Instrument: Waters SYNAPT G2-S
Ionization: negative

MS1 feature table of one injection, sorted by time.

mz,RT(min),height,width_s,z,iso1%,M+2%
359.866,13.98,6.9e2,28,-,-,-
556.807,13.98,5.1e2,39,-,-,-
428.789,13.98,4.1e2,44,-,-,-
443.824,13.98,3.5e2,44,-,-,-
531.745,13.98,3.2e2,24,-,-,-
346.835,13.98,3.2e2,28,-,-,-
456.783,13.98,3.2e2,39,-,-,-
366.886,13.98,2.6e2,31,-,-,-
563.719,13.98,2.6e2,24,-,-,-
527.817,13.98,2.3e2,28,-,-,-
151.897,13.98,2.2e2,36,-,-,-
272.877,13.98,2.0e2,39,-,-,-
490.800,13.98,1.8e2,33,-,-,-
692.779,13.98,1.7e2,44,-,-,-
575.751,13.98,1.6e2,28,-,-,-
439.813,13.98,1.2e2,28,-,-,-
278.851,14.03,7.5e2,31,-,-,-
506.761,14.03,3.2e2,43,-,-,-
491.796,14.03,2.7e2,51,-,-,-
618.779,14.03,2.7e2,12,-,-,-
559.781,14.03,2.5e2,41,-,-,-
669.797,14.03,1.4e2,33,-,-,-
413.830,14.03,1.4e2,20,-,-,-
543.780,14.11,3.2e2,43,-,-,-
497.811,14.11,2.5e2,36,-,-,-
331.856,14.17,3.5e2,28,-,-,-
244.879,14.17,2.9e2,33,-,-,-
291.862,14.17,2.1e2,20,-,-,-
153.919,14.17,1.7e2,56,-,-,-
528.812,14.17,1.2e2,32,-,-,-
303.843,14.25,2.2e2,23,-,-,-
476.829,14.25,1.6e2,39,-,-,-
158.893,14.25,1.5e2,41,-,-,-
235.907,14.25,1.3e2,31,-,-,-
508.755,14.31,2.4e2,36,-,-,-
597.762,14.31,1.5e2,23,-,-,-
340.863,14.36,1.4e2,36,-,-,-
248.897,14.44,4.0e2,31,-,-,-
303.909,14.44,1.6e2,44,-,-,-
445.831,14.44,1.5e2,28,-,-,-
576.745,14.44,1.2e2,23,-,-,-
